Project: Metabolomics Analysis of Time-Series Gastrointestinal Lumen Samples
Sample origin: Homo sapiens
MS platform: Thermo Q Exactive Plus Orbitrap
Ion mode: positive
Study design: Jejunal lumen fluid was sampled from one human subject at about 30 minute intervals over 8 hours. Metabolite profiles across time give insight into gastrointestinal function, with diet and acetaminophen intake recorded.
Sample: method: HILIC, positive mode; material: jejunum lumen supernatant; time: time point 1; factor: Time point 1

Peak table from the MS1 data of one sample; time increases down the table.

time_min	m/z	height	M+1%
0.05	77.0386	1.7e6	-
0.05	214.0665	1.6e5	-
0.06	101.0791	6.6e5	-
0.06	77.0387	1.5e6	-
0.06	61.0399	6.4e5	-
0.07	88.1122	9.0e5	-
0.07	123.1002	7.3e5	-
0.07	72.0809	2.0e5	-
0.09	214.1436	3.3e5	-
0.11	100.0787	1.5e5	-
0.12	60.0447	9.6e5	-
0.13	77.0386	1.9e6	-
0.13	88.1122	8.4e5	-
0.13	79.0213	3.4e5	-
0.14	61.0399	5.4e5	-
0.14	214.1438	3.8e5	-
0.16	123.1003	7.2e5	-
0.16	196.1802	1.4e5	-
0.17	80.0496	2.6e5	-
0.17	60.0447	9.4e5	-
0.18	61.0399	5.5e5	-
0.18	214.1500	4.2e5	-
0.18	88.1122	9.3e5	-
0.19	77.0386	1.9e6	9
0.19	123.1002	7.9e5	-
0.20	101.0792	6.8e5	-
0.20	214.1450	5.8e5	-
0.21	95.0493	3.7e5	-
0.22	214.0348	4.4e5	-
0.22	196.1812	1.4e5	-
0.23	214.0315	6.4e5	-
0.23	142.0039	2.2e5	-
0.24	60.0447	8.4e5	-
0.24	78.0421	1.5e5	-
0.26	72.0809	2.2e5	-
0.28	88.1122	8.9e5	-
0.28	61.0399	6.4e5	-
0.28	101.0792	6.4e5	-
0.28	214.0287	2.4e5	-
0.28	100.0776	1.9e5	-
0.28	214.1485	6.3e5	-
0.29	123.1001	7.9e5	-
0.29	115.1231	1.6e5	-
0.30	214.0337	5.7e5	-
0.30	102.1279	1.4e6	-
0.30	60.0447	8.6e5	-
0.30	61.0399	6.1e5	-
0.30	213.2316	1.5e5	-
0.33	142.0039	1.8e5	-
0.34	60.0447	8.3e5	-
0.34	78.0421	1.6e5	-
0.34	88.1122	8.6e5	-
0.34	214.0673	1.5e5	-
0.35	60.0447	8.7e5	4
0.35	214.1503	4.3e5	-
0.35	100.0778	1.6e5	-
0.37	77.0386	1.6e6	-
0.39	102.1279	1.3e6	-
0.39	77.0387	1.6e6	-
0.39	214.0320	6.4e5	-
0.40	61.0399	5.6e5	-
0.40	60.0447	8.8e5	-
0.41	102.1279	1.4e6	-
0.42	214.1461	5.7e5	-
0.42	72.0809	2.0e5	-
0.42	101.0792	6.0e5	-
0.43	214.0652	1.8e5	-
0.44	214.1160	1.4e5	-
0.45	102.1279	1.3e6	-
0.45	101.0792	5.8e5	-
0.46	123.0999	8.7e5	-
0.46	116.1435	2.6e5	-
0.47	214.1448	4.8e5	-
0.48	61.0399	6.0e5	-
0.48	60.0447	8.5e5	3
0.48	214.1500	4.7e5	-
0.48	196.1796	1.6e5	-
0.49	123.1003	7.2e5	-
0.49	214.0296	4.5e5	-
0.50	114.0915	4.4e5	-
0.51	88.1122	9.3e5	-
0.52	101.0792	6.5e5	-
0.52	237.0775	1.4e5	-
0.52	102.1279	1.4e6	-
0.52	78.0420	1.5e5	-
0.53	142.0040	2.0e5	-
0.53	60.0447	9.2e5	4
0.53	61.0399	5.6e5	-
0.54	100.0779	1.4e5	-
0.55	72.0809	1.7e5	-
0.56	77.0386	1.6e6	8
0.56	88.1122	9.5e5	-
0.56	123.0999	9.2e5	-
0.56	214.0673	1.5e5	-
0.58	124.0871	2.7e5	-
0.58	111.0919	3.0e5	-
0.59	101.0792	6.3e5	-
0.59	200.0742	1.5e5	-
0.59	77.0387	1.6e6	8
0.59	214.1480	5.8e5	-
0.60	197.1674	2.4e5	-
0.60	60.0447	7.8e5	-
0.61	88.1122	8.5e5	-
0.61	84.0638	3.1e5	-
0.61	214.1161	1.6e5	-
0.63	123.0999	8.5e5	-
0.63	60.0447	8.6e5	-
0.63	88.1122	8.6e5	-
0.64	77.0386	1.8e6	-
0.64	214.0336	6.4e5	-
0.64	101.0792	6.3e5	-
0.64	119.0687	3.0e5	-
0.64	123.0999	8.7e5	4
0.64	196.1803	1.4e5	-
0.65	61.0399	5.8e5	-
0.65	124.0871	3.2e5	-
0.66	100.0773	1.9e5	-
0.66	214.1020	1.1e6	-
0.66	196.1800	1.6e5	-
0.67	102.1279	1.3e6	-
0.67	213.2275	1.4e5	-
0.68	214.1444	5.2e5	-
0.68	196.1806	1.4e5	-
0.69	214.0292	3.5e5	-
0.69	92.0370	3.3e5	-
0.69	100.0775	1.9e5	-
0.70	60.0447	8.5e5	-
0.70	101.0792	5.9e5	-
0.70	78.0421	1.4e5	-
0.72	214.1090	3.0e5	-
0.72	77.0386	2.0e6	-
0.72	88.1122	8.3e5	-
0.72	167.1546	2.0e5	-
0.72	214.0674	1.7e5	-
0.72	200.1924	1.6e5	-
0.73	61.0399	5.8e5	-
0.73	214.0297	4.9e5	-
0.74	214.1127	2.1e5	-
0.74	72.0809	2.2e5	-
0.74	122.0995	1.7e5	-
0.75	77.0386	1.7e6	-
0.75	196.1795	1.4e5	-
0.76	102.1279	1.4e6	-
0.76	197.1681	1.9e5	-
0.77	119.0687	2.6e5	-
0.77	77.0387	1.9e6	7
0.77	100.0788	1.5e5	-
0.78	102.1279	1.4e6	-
0.78	214.1508	3.7e5	-
0.79	214.0302	5.4e5	16
0.79	123.0999	9.1e5	4
0.79	61.0399	5.9e5	-
0.80	60.0447	8.9e5	7
0.80	101.0792	6.6e5	5
0.81	163.1331	1.1e6	-
0.81	88.1122	8.3e5	-
0.83	79.0213	2.6e5	-
0.86	102.1279	1.3e6	-
0.86	214.1504	4.3e5	-
0.86	196.1799	1.4e5	-
0.87	508.3188	1.6e5	-
0.87	513.2749	1.5e5	-
0.87	491.2929	6.8e5	38
0.87	536.3510	2.8e5	36
0.88	88.1122	8.7e5	-
0.88	77.0387	1.8e6	-
0.88	214.1469	6.3e5	12
0.88	214.0363	3.2e5	-
0.89	60.0447	8.6e5	-
0.89	61.0399	6.1e5	-
0.90	123.0999	8.2e5	-
0.90	77.0387	1.8e6	-
0.92	102.1279	1.4e6	-
0.92	656.5837	2.7e5	43
0.92	684.6139	1.9e5	49
0.93	684.2039	1.4e6	58
0.93	758.2228	5.5e5	69
0.93	628.5526	3.6e5	34
0.93	600.5211	2.8e5	-
0.93	832.2419	2.0e5	-
0.93	833.2426	1.8e5	-
0.93	834.2413	1.6e5	-
0.94	647.4601	1.3e6	49
0.94	73.7153	3.1e5	-
0.94	694.4970	2.8e5	-
0.94	78.7217	2.6e5	-
0.94	685.4366	2.5e5	55
0.94	532.4388	2.3e5	-
0.94	75.6072	2.2e5	-
0.95	532.4594	1.8e5	-
0.95	73.8269	1.5e5	-
0.95	105.0449	1.8e5	-
0.96	371.3162	8.6e5	-
0.96	447.3477	5.0e5	21
0.96	388.3427	3.5e5	-
0.96	474.3797	3.3e5	28
0.96	518.3696	2.8e5	-
0.96	502.4109	2.5e5	-
0.96	425.3634	2.1e5	-
0.96	492.4060	1.9e5	-
0.96	436.3428	1.6e6	24
0.96	464.3741	1.4e6	30
0.96	416.3740	3.7e5	42
0.96	531.4090	3.3e5	37
0.96	356.2800	2.9e5	-
0.96	628.1957	2.4e5	61
0.96	554.1769	2.0e5	-
0.96	441.2980	1.9e5	-
0.96	249.1852	1.6e5	-
0.96	470.4212	1.6e5	-
0.96	413.2673	1.4e5	-
0.97	371.1020	2.4e5	31
0.97	403.2337	2.1e5	-
0.97	448.2911	1.7e5	-
0.97	576.4656	1.4e5	-
0.98	432.3692	2.8e5	-
0.98	463.1313	1.9e5	-
0.98	480.1582	1.7e5	-
0.98	279.1596	1.3e6	17
0.98	163.1331	1.1e6	-
0.98	149.0236	1.0e6	-
0.98	88.1122	8.2e5	-
0.98	324.2176	5.0e5	-
0.98	358.2957	3.1e5	-
0.98	519.3722	2.4e5	27
0.98	364.2701	2.2e5	-
0.98	286.2744	2.1e5	-
0.98	474.3139	2.0e5	-
0.98	205.0865	2.0e5	-
0.98	119.0858	1.9e5	-
0.98	223.0645	1.7e5	-
0.98	314.3058	1.6e5	-
0.98	255.2319	1.5e5	-
0.99	330.2645	6.4e5	-
0.99	269.2480	5.4e5	21
0.99	389.1128	2.8e5	-
0.99	226.1597	2.7e5	-
0.99	231.1596	2.2e5	-
0.99	297.0830	2.0e5	-
0.99	313.1440	1.7e5	-
0.99	305.2482	1.7e5	-
0.99	241.2164	1.5e5	-
1.00	219.1958	1.4e6	-
1.00	236.2225	1.1e6	-
1.00	302.2334	9.4e5	13
1.00	227.2010	8.7e5	-
1.00	113.0598	7.4e5	-
1.00	115.0756	4.8e5	-
1.00	290.1968	4.1e5	-
1.00	399.2513	3.9e5	-
1.00	273.1703	3.7e5	-
1.00	244.2279	3.1e5	-
1.00	318.2282	2.8e5	-
1.00	316.2489	2.1e5	-
1.00	264.1815	1.9e5	-
1.00	376.3792	1.9e5	-
1.00	272.2590	1.8e5	-
1.00	308.2591	1.8e5	-
1.00	285.2065	1.7e5	-
1.01	292.1760	2.1e6	-
1.01	267.1726	1.5e6	-
1.01	376.1761	8.9e5	-
1.01	149.0600	7.7e5	-
1.01	360.1812	5.5e5	-
1.01	215.1278	5.5e5	-
1.01	332.1499	5.1e5	-
1.01	348.2024	4.7e5	-
1.01	291.2325	4.0e5	-
1.01	315.1234	4.0e5	-
1.01	98.9843	3.6e5	-
1.01	274.2019	2.7e5	-
1.01	245.1389	2.6e5	-
1.01	262.1655	2.6e5	-
1.01	288.2175	2.2e5	-
1.01	336.2902	2.2e5	-
1.01	324.2539	2.0e5	-
1.01	255.1959	1.9e5	-
1.01	352.2852	1.9e5	-
1.01	392.3014	1.8e5	-
1.01	348.2750	1.6e5	-
1.01	420.4055	6.3e5	-
1.01	340.2488	4.9e5	-
1.01	276.1446	4.4e5	-
1.01	95.0856	4.4e5	-
1.01	237.1855	3.6e5	-
1.01	253.1805	3.2e5	-
1.01	334.3323	3.1e5	-
1.01	265.2169	2.3e5	-
1.01	307.2274	2.1e5	-
1.01	273.2215	2.0e5	-
1.01	289.2165	1.6e5	-
1.01	320.3164	1.5e5	-
1.01	258.2070	1.4e5	-
1.01	196.1807	1.3e5	-
1.01	199.1695	1.3e5	-
1.02	306.3009	1.4e6	-
1.02	366.3736	1.3e6	31
1.02	278.1604	9.6e5	-
1.02	340.3579	9.0e5	-
1.02	289.2742	8.9e5	17
1.02	277.1286	6.0e5	-
1.02	214.1500	5.0e5	-
1.02	464.4315	4.3e5	-
1.02	201.1124	3.9e5	-
1.02	392.3739	2.9e5	-
1.02	230.1755	2.6e5	-
1.02	195.1382	2.5e5	-
1.02	383.4000	2.0e5	-
1.02	459.4163	1.8e5	-
1.02	214.1432	1.7e5	-
1.02	213.1488	1.4e5	-
1.03	84.5836	1.6e6	-
1.03	84.5853	9.9e5	-
1.03	321.3158	7.8e5	-
1.03	248.1497	7.2e5	-
1.03	75.0734	6.4e5	-
1.03	256.2277	5.9e5	-
1.03	272.2226	4.8e5	-
1.03	320.2435	4.5e5	-
1.03	171.1018	4.1e5	-
1.03	84.8345	4.0e5	-
1.03	275.2586	3.5e5	-
1.03	75.1849	2.6e5	-
1.03	84.8361	2.6e5	-
1.03	75.0748	2.4e5	-
1.03	350.3271	2.3e5	-
1.03	378.3218	2.3e5	-
1.03	364.3427	1.9e5	-
1.03	147.1171	1.8e5	-
1.04	408.3090	1.9e6	29
1.04	191.1434	1.9e6	19
1.04	173.1328	1.6e6	11
1.04	109.0285	1.4e6	-
1.04	254.2120	1.3e6	-
1.04	209.1779	1.2e6	-
1.04	95.0857	9.6e5	-
1.04	163.1483	9.6e5	-
1.04	723.6620	9.2e5	57
1.04	81.0700	7.1e5	-
1.04	181.1590	6.4e5	-
1.04	211.1698	6.2e5	-
1.04	91.0544	5.8e5	-
1.04	193.1591	5.5e5	-
1.04	368.3163	4.9e5	-
1.04	109.1014	4.5e5	-
1.04	312.3266	4.4e5	-
1.04	214.1805	4.0e5	-
1.04	227.1645	3.7e5	-
1.04	93.0701	3.7e5	-
1.04	192.1512	3.6e5	-
1.04	417.3691	3.6e5	-
1.04	242.1757	3.6e5	-
1.04	673.6612	3.5e5	50
1.04	175.1485	3.0e5	-
1.04	350.2909	2.9e5	-
1.04	97.0650	2.7e5	-
1.04	149.1328	2.5e5	-
1.04	111.0806	2.3e5	-
1.04	79.0544	2.0e5	-
1.04	422.3843	1.9e5	-
1.04	245.1751	1.9e5	-
1.04	105.0701	1.9e5	-
1.04	186.1492	1.9e5	-
1.04	278.2697	1.6e5	-
1.04	126.0916	1.5e5	-
1.05	123.1170	1.9e6	-
1.05	310.3110	1.8e6	25
1.05	207.0656	1.2e6	-
1.05	107.0857	9.5e5	7
1.05	81.0336	9.1e5	-
1.05	334.3112	6.9e5	-
1.05	292.2853	6.6e5	-
1.05	114.0916	6.1e5	-
1.05	170.1542	5.9e5	-
1.05	107.0705	5.7e5	-
1.05	249.2065	5.2e5	-
1.05	266.2120	4.8e5	-
1.05	495.4894	3.6e5	-
1.05	128.1072	3.3e5	-
1.05	408.3690	3.3e5	-
1.05	260.1498	3.2e5	-
1.05	63.0204	3.1e5	-
1.05	177.0549	3.0e5	-
1.05	238.2169	2.8e5	-
1.05	131.0857	2.8e5	-
1.05	121.1014	2.3e5	-
1.05	156.1386	2.1e5	-
1.05	185.1176	2.1e5	-
1.05	250.1783	2.0e5	-
1.05	648.6496	2.0e5	-
1.05	394.3537	2.0e5	-
1.05	63.0214	1.8e5	-
1.05	133.1014	1.7e5	-
1.05	284.2953	1.7e5	-
1.05	268.2277	1.5e5	-
1.05	240.1964	1.5e5	-
1.05	192.1387	1.8e6	13
1.05	308.2802	1.0e6	-
1.05	198.1493	6.6e5	-
1.05	200.1650	5.6e5	-
